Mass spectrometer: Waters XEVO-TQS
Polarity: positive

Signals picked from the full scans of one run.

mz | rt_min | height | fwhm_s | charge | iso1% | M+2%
534.199 | 7.70 | 1.0e7 | 24 | - | - | -
188.187 | 7.70 | 1.0e7 | 31 | - | - | -
188.251 | 7.70 | 9.8e6 | 31 | - | - | -
534.711 | 7.70 | 6.9e6 | 14 | - | - | -
187.547 | 7.70 | 6.6e6 | 29 | - | - | -
188.379 | 7.70 | 6.5e6 | 24 | - | - | -
187.483 | 7.70 | 4.9e6 | 22 | - | - | -
453.040 | 7.70 | 4.5e6 | 35 | - | - | -
188.891 | 7.70 | 4.5e6 | 37 | - | - | -
216.989 | 7.70 | 3.9e6 | 61 | - | - | -
534.007 | 7.73 | 1.3e7 | 22 | - | - | -
533.943 | 7.73 | 1.2e7 | 24 | - | - | -
187.675 | 7.73 | 1.1e7 | 18 | - | - | -
534.263 | 7.73 | 1.1e7 | 22 | - | - | -
188.123 | 7.73 | 1.1e7 | 27 | - | - | -
187.995 | 7.73 | 9.9e6 | 27 | - | - | -
533.559 | 7.73 | 9.3e6 | 20 | - | - | -
295.204 | 7.73 | 6.6e6 | 16 | - | - | -
534.647 | 7.73 | 5.8e6 | 22 | - | - | -
188.443 | 7.73 | 4.6e6 | 12 | - | - | -
138.839 | 7.73 | 4.3e6 | 27 | - | - | -
533.495 | 7.73 | 3.7e6 | 12 | - | - | -
187.931 | 7.77 | 1.2e7 | 29 | - | - | -
187.867 | 7.77 | 9.9e6 | 24 | - | - | -
187.611 | 7.77 | 8.9e6 | 37 | - | - | -
534.583 | 7.77 | 5.4e6 | 20 | - | - | -
279.266 | 7.77 | 4.4e6 | 8 | - | - | -
147.288 | 7.77 | 4.1e6 | 45 | - | - | -
666.177 | 7.77 | 4.1e6 | 53 | - | - | -
534.775 | 7.77 | 3.9e6 | 14 | - | - | -
534.327 | 7.80 | 9.5e6 | 24 | - | - | -
188.059 | 7.80 | 9.1e6 | 37 | - | - | -
187.739 | 7.80 | 8.3e6 | 39 | - | - | -
533.623 | 7.80 | 8.2e6 | 27 | - | - | -
534.455 | 7.80 | 6.1e6 | 27 | - | - | -
132.695 | 7.80 | 4.4e6 | 16 | - | - | -
534.903 | 7.80 | 3.7e6 | 14 | - | - | -
533.815 | 7.83 | 1.2e7 | 22 | - | - | -
533.687 | 7.83 | 1.1e7 | 20 | - | - | -
534.135 | 7.83 | 1.1e7 | 24 | - | - | -
533.879 | 7.83 | 1.1e7 | 24 | - | - | -
534.519 | 7.83 | 5.2e6 | 18 | - | - | -
132.823 | 7.83 | 4.9e6 | 86 | - | - | -
294.820 | 7.83 | 4.9e6 | 16 | - | - | -
133.015 | 7.83 | 3.9e6 | 22 | - | - | -
189.019 | 7.83 | 3.8e6 | 29 | - | - | -
180.570 | 7.87 | 4.7e6 | 18 | - | - | -
122.070 | 7.87 | 4.4e6 | 12 | - | - | -
132.759 | 7.87 | 4.4e6 | 45 | - | - | -
116.885 | 7.90 | 4.1e6 | 12 | - | - | -
216.605 | 7.90 | 3.8e6 | 14 | - | - | -
226.910 | 7.90 | 3.6e6 | 12 | - | - | -
188.827 | 7.90 | 3.6e6 | 8 | - | - | -
163.289 | 7.94 | 5.2e6 | 151 | - | - | -
164.057 | 7.94 | 5.0e6 | 145 | - | - | -
453.232 | 7.94 | 4.8e6 | 65 | - | - | -
163.353 | 7.94 | 4.5e6 | 14 | - | - | -
190.363 | 7.94 | 3.5e6 | 31 | - | - | -
239.903 | 7.97 | 5.5e6 | 33 | - | - | -
190.491 | 7.97 | 5.0e6 | 157 | - | - | -
219.230 | 7.97 | 4.0e6 | 14 | - | - | -
315.749 | 8.00 | 7.6e6 | 16 | - | - | -
315.877 | 8.00 | 7.5e6 | 18 | - | - | -
316.133 | 8.00 | 6.6e6 | 22 | - | - | -
315.557 | 8.00 | 6.0e6 | 16 | - | - | -
120.662 | 8.00 | 4.6e6 | 43 | - | - | -
190.427 | 8.00 | 4.2e6 | 27 | - | - | -
218.590 | 8.00 | 4.1e6 | 33 | - | - | -
117.141 | 8.00 | 3.6e6 | 24 | - | - | -
114.645 | 8.00 | 3.6e6 | 16 | - | - | -
315.941 | 8.04 | 6.7e6 | 16 | - | - | -
315.813 | 8.04 | 6.6e6 | 16 | - | - | -
315.685 | 8.04 | 6.4e6 | 18 | - | - | -
316.261 | 8.04 | 5.8e6 | 20 | - | - | -
139.863 | 8.04 | 4.1e6 | 12 | - | - | -
207.005 | 8.04 | 3.7e6 | 16 | - | - | -
316.069 | 8.07 | 8.5e6 | 16 | - | - | -
316.197 | 8.07 | 6.9e6 | 20 | - | - | -
316.005 | 8.07 | 6.7e6 | 14 | - | - | -
316.389 | 8.07 | 5.7e6 | 12 | - | - | -
278.498 | 8.07 | 5.6e6 | 157 | - | - | -
74.706 | 8.07 | 4.6e6 | 165 | - | - | -
343.976 | 8.11 | 3.6e7 | 8 | - | - | -
343.911 | 8.11 | 3.5e7 | 8 | - | - | -
344.232 | 8.11 | 3.3e7 | 8 | - | - | -
344.104 | 8.11 | 3.3e7 | 8 | - | - | -
344.040 | 8.11 | 3.3e7 | 8 | - | - | -
343.848 | 8.11 | 3.2e7 | 8 | - | - | -
344.168 | 8.11 | 3.2e7 | 8 | - | - | -
344.296 | 8.11 | 3.2e7 | 8 | - | - | -
343.784 | 8.11 | 3.1e7 | 8 | - | - | -
343.719 | 8.11 | 2.9e7 | 8 | - | - | -
343.656 | 8.11 | 2.8e7 | 8 | - | - | -
326.886 | 8.11 | 2.3e7 | 8 | - | - | -
344.360 | 8.11 | 2.1e7 | 8 | - | - | -
326.822 | 8.11 | 2.1e7 | 8 | - | - | -
327.078 | 8.11 | 2.1e7 | 8 | - | - | -
327.206 | 8.11 | 2.1e7 | 8 | - | - | -
326.950 | 8.11 | 2.1e7 | 10 | - | - | -
343.591 | 8.11 | 2.1e7 | 8 | - | - | -
326.758 | 8.11 | 2.1e7 | 6 | - | - | -
327.142 | 8.11 | 1.9e7 | 10 | - | - | -
327.014 | 8.11 | 1.8e7 | 8 | - | - | -
348.968 | 8.11 | 1.8e7 | 8 | - | - | -
343.528 | 8.11 | 1.7e7 | 8 | - | - | -
344.424 | 8.11 | 1.7e7 | 6 | - | - | -
327.270 | 8.11 | 1.4e7 | 6 | - | - | -
349.032 | 8.11 | 1.4e7 | 8 | - | - | -
326.566 | 8.11 | 1.3e7 | 6 | - | - | -
349.224 | 8.11 | 1.2e7 | 6 | - | - | -
198.620 | 8.11 | 4.6e6 | 57 | - | - | -
197.916 | 8.14 | 2.4e7 | 112 | - | - | -
519.926 | 8.14 | 1.9e7 | 10 | - | - | -
520.118 | 8.14 | 1.9e7 | 12 | - | - | -
519.990 | 8.14 | 1.9e7 | 12 | - | - | -
519.670 | 8.14 | 1.8e7 | 8 | - | - | -
520.054 | 8.14 | 1.7e7 | 12 | - | - | -
520.182 | 8.14 | 1.7e7 | 10 | - | - | -
519.734 | 8.14 | 1.7e7 | 12 | - | - | -
520.246 | 8.14 | 1.7e7 | 10 | - | - | -
519.798 | 8.14 | 1.6e7 | 14 | - | - | -
520.374 | 8.14 | 1.6e7 | 8 | - | - | -
520.310 | 8.14 | 1.5e7 | 10 | - | - | -
519.862 | 8.14 | 1.4e7 | 12 | - | - | -
519.606 | 8.14 | 1.3e7 | 12 | - | - | -
520.438 | 8.14 | 1.0e7 | 10 | - | - | -
520.502 | 8.14 | 9.1e6 | 8 | - | - | -
520.630 | 8.14 | 8.4e6 | 8 | - | - | -
519.542 | 8.14 | 8.0e6 | 10 | - | - | -
520.694 | 8.14 | 7.6e6 | 10 | - | - | -
520.566 | 8.14 | 7.5e6 | 8 | - | - | -
58.449 | 8.14 | 6.0e6 | 124 | - | - | -
138.903 | 8.14 | 3.6e6 | 20 | - | - | -
116.821 | 8.14 | 3.6e6 | 20 | - | - | -
129.942 | 8.17 | 8.4e6 | 118 | - | - | -
142.615 | 8.17 | 5.5e6 | 55 | - | - | -
180.634 | 8.17 | 5.4e6 | 137 | - | - | -
75.026 | 8.17 | 4.4e6 | 41 | - | - | -
129.814 | 8.21 | 6.7e6 | 71 | - | - | -
129.686 | 8.21 | 6.6e6 | 49 | - | - | -
129.622 | 8.21 | 6.2e6 | 82 | - | - | -
75.154 | 8.21 | 5.3e6 | 41 | - | - | -
198.940 | 8.21 | 5.3e6 | 114 | - | - | -
148.376 | 8.21 | 4.4e6 | 245 | - | - | -
74.450 | 8.21 | 4.3e6 | 18 | - | - | -
139.607 | 8.21 | 3.5e6 | 12 | - | - | -
195.612 | 8.24 | 5.7e7 | 126 | - | - | -
198.044 | 8.24 | 2.3e7 | 110 | - | - | -
130.006 | 8.24 | 7.2e6 | 80 | - | - | -
219.166 | 8.24 | 5.0e6 | 63 | - | - | -
74.642 | 8.24 | 4.7e6 | 143 | - | - | -
489.971 | 8.28 | 1.2e7 | 14 | - | - | -
489.779 | 8.28 | 1.1e7 | 12 | - | - | -
489.843 | 8.28 | 1.1e7 | 14 | - | - | -
490.355 | 8.28 | 8.3e6 | 10 | - | - | -
138.647 | 8.28 | 4.9e6 | 37 | - | - | -
198.492 | 8.28 | 4.3e6 | 14 | - | - | -
183.003 | 8.28 | 4.1e6 | 35 | - | - | -
163.545 | 8.28 | 4.0e6 | 31 | - | - | -
490.099 | 8.31 | 1.3e7 | 12 | - | - | -
489.907 | 8.31 | 1.1e7 | 12 | - | - | -
490.227 | 8.31 | 1.1e7 | 14 | - | - | -
490.035 | 8.31 | 1.1e7 | 12 | - | - | -
490.163 | 8.31 | 1.0e7 | 12 | - | - | -
490.291 | 8.31 | 9.8e6 | 12 | - | - | -
489.715 | 8.31 | 9.7e6 | 12 | - | - | -
489.651 | 8.31 | 8.6e6 | 12 | - | - | -
197.340 | 8.31 | 8.3e6 | 110 | - | - | -
489.587 | 8.31 | 7.3e6 | 8 | - | - | -
490.419 | 8.31 | 6.7e6 | 10 | - | - | -
138.711 | 8.31 | 4.2e6 | 67 | - | - | -
178.906 | 8.31 | 4.0e6 | 12 | - | - | -
110.677 | 8.31 | 3.7e6 | 14 | - | - | -
196.380 | 8.34 | 1.8e7 | 110 | - | - | -
196.956 | 8.34 | 1.0e7 | 98 | - | - | -
197.212 | 8.34 | 7.5e6 | 143 | - | - | -
130.198 | 8.34 | 7.3e6 | 84 | - | - | -
490.483 | 8.34 | 6.6e6 | 8 | - | - | -
129.750 | 8.34 | 6.4e6 | 67 | - | - | -
577.978 | 8.34 | 6.4e6 | 16 | - | - | -
577.914 | 8.34 | 5.8e6 | 18 | - | - | -
295.140 | 8.34 | 5.4e6 | 31 | - | - | -
182.939 | 8.34 | 4.7e6 | 51 | - | - | -
138.967 | 8.34 | 4.6e6 | 47 | - | - | -
195.868 | 8.38 | 6.9e7 | 120 | - | - | -
196.252 | 8.38 | 4.6e7 | 116 | - | - | -
195.420 | 8.38 | 4.0e7 | 122 | - | - | -
196.444 | 8.38 | 1.1e7 | 126 | - | - | -
578.042 | 8.38 | 7.4e6 | 14 | - | - | -
578.234 | 8.38 | 6.4e6 | 16 | - | - | -
190.555 | 8.38 | 5.2e6 | 71 | - | - | -
163.609 | 8.38 | 4.5e6 | 47 | - | - | -
294.756 | 8.38 | 4.3e6 | 16 | - | - | -
182.875 | 8.38 | 4.3e6 | 24 | - | - | -
195.740 | 8.41 | 6.2e7 | 118 | - | - | -
195.548 | 8.41 | 5.5e7 | 118 | - | - | -
197.724 | 8.41 | 2.2e7 | 120 | - | - | -
198.300 | 8.41 | 1.1e7 | 108 | - | - | -
577.850 | 8.41 | 9.5e6 | 16 | - | - | -
578.106 | 8.41 | 8.1e6 | 14 | - | - | -
